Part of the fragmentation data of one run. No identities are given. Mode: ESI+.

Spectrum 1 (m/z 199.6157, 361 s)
119.001 38
141.953 34
149.011 100
175.976 45
188.010 51
188.135 65
188.782 14
194.989 36

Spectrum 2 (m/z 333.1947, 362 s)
176.068 22
194.908 14
201.023 18
225.049 23
227.196 16
233.107 21
276.173 16
283.888 20
293.158 16
297.895 17
301.048 14
301.157 19
312.047 19
316.024 19
321.213 17
325.191 21
331.228 23
333.192 100

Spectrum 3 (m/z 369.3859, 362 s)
166.932 14
176.932 12
193.948 14
215.035 7
220.132 7
251.233 7
280.933 8
294.284 8
296.295 100
296.872 9
297.291 12
311.216 6
321.124 7
333.168 8
342.846 6
349.865 10
367.249 17
369.382 92

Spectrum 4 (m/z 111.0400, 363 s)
74.972 26
88.023 97
91.024 36
96.010 30
97.029 100
100.031 26
104.907 23
105.856 9
109.047 52

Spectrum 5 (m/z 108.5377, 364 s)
79.014 25
88.026 26
90.528 54
97.165 10
97.514 66
98.513 100
99.533 42
108.536 25

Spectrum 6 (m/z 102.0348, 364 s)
79.018 31
84.959 100
88.024 69
97.028 41

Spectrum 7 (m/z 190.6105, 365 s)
113.101 41
123.117 44
141.127 51
149.013 55
167.027 88
168.018 85
169.026 33
172.954 9
174.979 27
178.956 33
179.095 100
179.110 67
181.039 22
185.032 50
188.118 83
189.108 64

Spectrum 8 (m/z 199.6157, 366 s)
109.098 63
131.000 22
134.941 62
138.140 48
149.012 35
150.006 36
153.135 58
155.996 67
158.968 56
159.062 58
164.950 44
167.045 38
168.019 100
170.092 84
179.103 56
187.960 58
189.078 35
191.045 22

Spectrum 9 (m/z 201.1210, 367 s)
97.099 18
113.988 34
123.118 14
131.998 15
135.116 28
149.011 7
150.008 24
155.016 12
157.018 22
166.933 24
168.016 100
186.032 27
191.030 13
191.182 37
192.038 23
192.117 17
198.096 18

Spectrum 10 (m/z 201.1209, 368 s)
93.068 18
95.085 16
109.101 16
113.990 59
114.993 20
123.092 23
131.997 10
146.913 22
150.007 80
168.021 100
172.121 14
182.982 16
183.106 26
190.111 19
191.028 52
192.209 17
198.213 20
199.116 28

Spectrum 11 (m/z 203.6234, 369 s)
81.072 23
95.087 45
97.133 24
113.988 47
150.007 39
152.950 22
168.015 100
175.056 14
180.063 11
186.024 12
191.032 43
197.187 22
200.116 3

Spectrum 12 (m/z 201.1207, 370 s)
95.085 51
111.122 67
154.124 66
168.016 100
181.182 13
182.979 66
185.152 77
201.118 22

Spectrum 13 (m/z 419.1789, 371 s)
161.093 7
210.083 8
222.977 6
240.994 8
249.060 8
258.988 7
277.008 21
292.895 7
341.258 7
354.828 8
365.146 17
383.154 27
385.021 7
390.867 7
396.838 7
399.097 7
401.175 18
419.174 100

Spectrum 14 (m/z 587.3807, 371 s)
117.097 3
125.096 4
151.151 5
166.091 3
274.898 3
340.892 3
346.187 3
375.198 3
432.772 4
483.223 3
488.804 3
494.769 6
513.321 3
519.953 3
585.355 23
585.743 4
585.852 14
587.376 100

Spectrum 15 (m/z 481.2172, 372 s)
225.154 6
241.149 3
243.165 9
251.079 5
261.174 8
279.180 3
287.190 8
305.199 5
313.202 4
331.218 5
332.215 4
349.232 4
357.232 3
375.241 10
401.256 12
419.268 14
420.270 3
481.215 100

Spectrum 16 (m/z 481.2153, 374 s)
174.073 5
227.201 5
233.070 6
239.919 5
261.170 8
271.923 5
279.179 5
287.187 6
288.197 9
313.210 7
331.213 11
349.225 7
375.240 22
401.273 6
419.327 6
420.273 6
466.856 6
481.217 100

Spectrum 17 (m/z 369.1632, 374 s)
136.922 31
154.930 31
172.945 29
190.954 62
194.948 26
220.096 20
253.175 19
264.123 17
277.087 22
288.808 23
296.296 38
310.836 21
327.192 29
328.895 30
333.157 27
345.755 26
347.184 20
369.163 100

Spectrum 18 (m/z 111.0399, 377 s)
81.526 45
88.024 100
90.527 85
98.511 59
99.530 5

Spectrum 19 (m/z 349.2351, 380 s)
101.066 17
153.043 34
166.082 23
212.054 39
233.066 37
234.068 45
235.041 7
250.866 9
278.849 27
293.108 21
297.190 21
318.038 4
320.895 22
329.271 17
332.900 13
338.895 30
347.206 27
349.236 100

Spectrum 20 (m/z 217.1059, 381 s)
95.089 8
112.991 5
121.100 6
135.120 8
149.013 7
163.149 6
167.021 29
177.103 9
185.033 7
186.115 11
192.186 7
192.984 5
194.912 6
195.120 31
201.127 8
217.105 100

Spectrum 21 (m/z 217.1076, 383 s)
131.005 6
149.016 5
149.132 5
170.961 5
177.106 14
186.118 13
195.112 8
217.105 100

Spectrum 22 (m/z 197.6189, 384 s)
111.122 26
121.102 38
125.936 44
130.996 22
134.995 29
149.011 100
153.018 7
167.023 61
172.990 28
173.008 29
174.106 39
177.953 31
179.144 23
186.111 66
189.051 22
193.202 20

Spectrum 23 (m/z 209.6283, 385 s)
85.104 24
95.084 13
96.087 20
109.098 22
111.117 26
131.004 67
150.015 19
164.027 33
167.025 100
176.949 6
181.978 15
184.941 26
187.114 20
190.077 19
197.122 58
199.064 26
200.119 18
200.945 24

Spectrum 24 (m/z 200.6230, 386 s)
95.084 56
123.115 16
131.001 39
134.994 26
149.013 76
151.013 24
164.013 12
167.023 100
171.016 60
172.026 34
177.953 31
180.110 42
193.198 38
194.980 26
198.122 55

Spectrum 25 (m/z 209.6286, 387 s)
95.085 29
111.116 14
131.000 23
133.002 18
134.997 22
138.139 17
149.013 100
164.021 11
167.021 63
168.088 14
181.974 23
182.034 21
185.044 24
191.940 26
193.191 16
196.075 13
198.047 17

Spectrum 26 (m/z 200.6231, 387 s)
81.072 48
95.085 15
112.993 18
123.119 26
131.004 44
146.022 36
164.020 24
167.025 100
168.028 19
176.981 23
182.031 45
182.977 13
191.934 5
198.023 4
198.237 10
199.082 29

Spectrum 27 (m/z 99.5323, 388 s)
77.996 6
79.017 23
79.040 12
88.025 100
97.027 66

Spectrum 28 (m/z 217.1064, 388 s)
85.104 17
99.029 13
164.116 7
171.091 9
182.120 11
185.182 3
186.108 9
191.019 7
191.082 4
191.109 8
201.042 8
201.091 5
205.037 7
208.073 5
215.070 8
217.106 100

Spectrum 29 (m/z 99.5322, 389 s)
79.018 58
88.024 100
97.029 50
97.127 4

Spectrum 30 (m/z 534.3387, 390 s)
133.088 18
177.112 14
253.219 8
270.921 5
283.173 5
296.839 5
333.185 8
391.873 5
448.815 5
468.330 7
520.001 5
531.331 5
531.383 13
531.559 5
531.854 5
532.331 14
532.384 12
534.340 100

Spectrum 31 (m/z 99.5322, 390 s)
79.020 24
88.023 95
92.929 4
97.009 11
97.030 100

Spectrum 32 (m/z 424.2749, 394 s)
239.158 10
243.915 15
262.972 9
293.224 15
308.924 15
321.137 11
324.326 30
326.913 10
366.230 12
376.128 12
376.239 10
380.234 10
388.837 9
397.180 10
403.184 11
419.223 11
421.774 16
424.274 100

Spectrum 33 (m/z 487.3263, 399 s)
117.092 2
133.086 1
157.085 3
175.118 1
175.137 1
177.113 1
186.124 1
244.165 1
254.107 1
256.152 1
256.196 1
256.237 1
388.189 2
389.260 3
390.256 1
390.843 2
429.318 6
487.324 100

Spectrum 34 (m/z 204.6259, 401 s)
83.093 6
95.086 8
111.080 8
112.029 12
123.115 11
131.003 34
133.007 8
135.118 11
149.014 58
149.047 11
149.105 8
167.023 100
169.026 7
169.160 19
185.036 11
193.116 23
194.113 6
202.121 23

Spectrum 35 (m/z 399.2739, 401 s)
133.071 5
161.024 4
180.031 5
221.033 6
229.054 6
241.079 5
248.937 5
272.893 5
300.115 6
311.078 6
311.188 6
317.201 9
325.319 6
348.252 5
355.261 5
392.987 5
397.267 5
399.271 100

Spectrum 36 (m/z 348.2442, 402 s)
91.055 5
97.099 6
112.028 5
131.006 6
135.113 9
149.014 6
167.025 5
219.205 6
223.048 23
230.137 11
293.179 22
294.180 9
311.188 57
311.256 9
312.192 19
329.204 15
330.202 8
348.242 100

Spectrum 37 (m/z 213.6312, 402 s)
98.981 14
121.100 40
123.114 15
131.003 15
135.119 15
149.011 82
163.152 40
167.025 62
169.154 29
185.034 18
188.007 15
192.953 17
193.116 49
193.166 21
195.130 15
202.119 39
203.111 18
211.124 100

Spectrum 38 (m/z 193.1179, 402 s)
93.066 4
95.088 16
109.098 22
111.081 39
131.002 20
149.011 72
163.149 31
167.023 100
174.977 28
185.037 28

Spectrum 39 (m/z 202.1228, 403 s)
93.067 39
130.999 37
140.992 30
149.128 41
167.023 62
169.052 41
193.114 51
202.120 100

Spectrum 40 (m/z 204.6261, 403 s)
98.976 8
109.100 11
112.991 7
121.100 7
125.126 5
131.000 26
135.115 14
137.133 6
144.080 6
149.014 25
149.034 7
149.134 14
167.023 100
169.160 6
184.980 7
185.046 5
193.117 19
202.114 8

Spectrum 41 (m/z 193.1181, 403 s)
93.072 28
98.977 26
109.101 25
112.992 13
116.930 16
123.046 19
127.109 12
131.002 14
135.116 54
167.019 100
174.974 58

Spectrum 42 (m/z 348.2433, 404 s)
95.085 18
97.100 12
125.097 9
193.041 12
215.149 11
219.214 16
223.048 12
265.092 9
275.095 10
277.134 12
289.908 9
293.179 23
294.236 9
311.191 48
314.246 9
329.200 48
330.161 10
348.241 100

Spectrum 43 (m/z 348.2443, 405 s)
95.086 5
112.028 13
121.102 6
125.098 4
131.002 4
135.117 3
219.211 5
223.047 27
230.139 7
237.225 9
293.177 22
311.190 44
311.265 9
312.194 12
329.199 34
329.271 3
330.202 5
348.241 100

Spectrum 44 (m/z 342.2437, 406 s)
103.024 6
109.101 9
112.028 13
131.002 11
139.113 6
149.015 5
223.046 11
241.057 6
289.092 5
293.178 9
299.188 7
311.191 36
312.189 5
317.198 16
329.200 11
330.206 8
340.261 9
342.244 100

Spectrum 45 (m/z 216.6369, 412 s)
95.085 51
97.101 28
109.103 31
112.993 26
123.117 31
127.978 17
131.001 89
149.011 39
167.021 22
171.031 25
183.020 29
187.116 21
196.123 22
197.119 25
203.063 23
205.127 100
215.084 17
215.116 20

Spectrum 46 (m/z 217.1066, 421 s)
87.045 7
97.988 12
130.998 7
137.097 2
156.944 2
157.076 3
157.822 2
167.025 6
173.105 10
200.128 7
206.128 8
217.103 100

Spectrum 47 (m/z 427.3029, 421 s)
121.099 5
151.096 10
304.811 5
307.196 12
324.319 7
325.204 26
326.203 5
342.395 5
343.216 16
347.318 17
348.320 6
355.220 5
381.229 14
399.244 8
406.840 5
409.042 5
425.344 5
427.303 100

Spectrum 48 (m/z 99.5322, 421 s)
79.018 100
80.992 40
88.026 41
96.900 13
97.031 66

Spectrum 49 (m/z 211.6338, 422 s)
98.978 30
119.000 25
121.100 61
131.003 56
149.014 100
149.137 54
150.015 16
151.044 22
167.025 71
191.120 41
193.978 21
202.123 55
209.131 62

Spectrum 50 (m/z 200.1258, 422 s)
98.976 100
100.992 79
131.003 58
149.009 65
164.159 23
167.021 87
168.153 10
185.039 82

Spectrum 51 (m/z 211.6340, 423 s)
95.090 10
111.115 23
121.102 3
131.004 39
141.127 14
149.018 28
151.142 7
156.894 7
167.024 100
177.016 3
200.126 35
206.997 18
209.125 4
210.078 24

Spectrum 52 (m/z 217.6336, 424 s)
81.069 8
86.976 28
95.051 30
109.102 46
119.012 40
123.085 22
124.081 11
131.001 76
131.907 6
133.101 22
149.013 59
151.045 16
160.099 29
161.067 15
167.019 43
200.898 26
206.126 100
216.100 17

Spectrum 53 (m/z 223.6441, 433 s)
81.070 14
97.100 18
109.101 35
112.991 19
123.120 21
149.011 48
153.000 21
161.061 28
167.024 100
201.018 16
205.134 22
212.139 48

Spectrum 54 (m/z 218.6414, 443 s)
90.982 8
131.004 33
148.995 20
149.167 7
167.024 100
168.818 6
200.926 29
208.134 34
216.134 31
217.105 93

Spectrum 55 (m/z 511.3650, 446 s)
247.932 3
250.966 3
259.936 3
309.270 3
314.223 3
340.234 3
408.821 4
418.889 3
467.806 4
480.477 3
484.327 4
498.495 11
498.987 3
499.263 3
507.494 16
508.501 3
509.319 4
511.359 100

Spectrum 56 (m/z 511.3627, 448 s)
86.062 3
253.088 2
259.243 2
273.252 3
311.249 2
328.891 3
331.165 2
349.138 3
411.287 2
446.847 2
452.494 3
473.798 4
475.791 2
488.240 3
498.999 4
507.499 11
509.162 3
511.359 100

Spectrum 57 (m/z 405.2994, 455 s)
123.124 13
193.126 10
236.159 8
250.175 9
270.245 17
329.305 6
369.844 8
370.312 11
384.109 14
385.744 3
403.190 8
403.263 19
405.298 100

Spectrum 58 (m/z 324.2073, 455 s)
163.025 6
183.079 32
189.039 17
205.093 22
207.047 10
208.058 23
213.917 31
233.076 19
237.074 11
251.088 48
256.877 34
271.038 25
277.097 30
283.263 100
303.112 14
313.853 17
321.125 19
324.211 80

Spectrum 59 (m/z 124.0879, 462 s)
78.997 9
124.087 100

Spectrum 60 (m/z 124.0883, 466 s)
123.088 17
124.087 100

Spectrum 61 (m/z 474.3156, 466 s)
89.059 100
159.116 58
229.074 33
296.825 67
315.934 63
339.904 55
347.414 78
355.120 8
394.816 70
430.283 72
433.276 45
446.855 50
454.794 68
455.383 32
464.329 72

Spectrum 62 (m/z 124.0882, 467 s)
123.093 9
124.034 9
124.088 100
124.146 8

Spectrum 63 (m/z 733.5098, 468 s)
89.062 3
175.136 2
176.079 2
257.090 3
300.889 2
313.199 2
433.266 3
449.236 3
474.307 2
565.320 2
583.391 2
598.741 2
689.653 3
715.518 2
720.279 2
730.503 3
731.475 5
733.507 100

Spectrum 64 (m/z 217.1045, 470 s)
217.104 100
217.147 9
217.260 2
217.374 3

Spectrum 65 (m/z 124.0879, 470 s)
124.037 15
124.088 100
124.505 3

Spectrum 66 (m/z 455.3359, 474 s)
161.044 16
197.916 6
232.969 5
254.250 11
280.936 9
352.222 6
384.196 7
398.333 4
432.765 9
438.861 8
452.955 12
455.334 100

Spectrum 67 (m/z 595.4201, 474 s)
99.991 10
171.151 9
225.062 8
299.132 8
312.300 7
321.974 6
341.169 5
360.144 9
365.262 11
480.805 9
508.715 12
556.921 6
577.256 10
579.447 10
592.360 9
592.978 9
593.420 6
595.420 100

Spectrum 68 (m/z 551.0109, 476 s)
142.937 55
183.950 96
233.118 66
250.127 59
313.270 48
327.217 83
352.817 95
426.815 51
435.236 56
471.986 73
505.213 50
514.781 48
527.992 100
548.288 76
548.511 76
549.350 98
549.404 65
549.475 88

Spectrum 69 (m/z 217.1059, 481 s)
95.059 25
217.105 100

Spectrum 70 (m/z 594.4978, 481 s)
133.087 24
177.111 12
337.310 17
339.328 17
380.814 16
383.343 17
390.824 22
396.761 14
397.273 13
414.779 12
438.979 10
511.804 13
527.376 14
550.633 12
552.360 13
577.457 57
578.474 10
594.493 100

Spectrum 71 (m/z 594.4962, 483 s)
133.086 13
311.297 16
312.086 15
312.714 13
314.829 11
330.858 17
356.148 18
362.225 16
400.985 16
403.342 18
560.773 30
563.359 14
577.460 43
578.403 21
591.400 18
591.444 18
592.488 25
594.491 100

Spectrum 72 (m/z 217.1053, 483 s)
80.947 4
174.100 5
200.925 11
217.107 100

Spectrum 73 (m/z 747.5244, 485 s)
134.092 3
169.090 1
199.133 2
259.172 2
312.296 1
347.285 2
437.244 2
463.236 2
504.314 1
505.327 1
529.367 2
710.618 2
726.661 2
733.492 3
737.064 2
744.533 2
745.509 10
747.519 100

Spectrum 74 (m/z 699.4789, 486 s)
133.086 6
159.139 9
244.166 7
271.140 7
284.266 6
311.295 33
312.301 20
389.238 5
435.251 5
503.312 5
561.355 7
603.392 5
619.415 5
692.918 6
696.702 5
696.994 9
697.496 12
699.476 100

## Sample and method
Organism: Homo sapiens
Acquired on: maXis
Clinical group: healthy
Method: C18 reverse phase, ESI positive, maXis
Material: facial skin swab
Extract: ethanol-water 1:1
Title: Shiseido skin samples
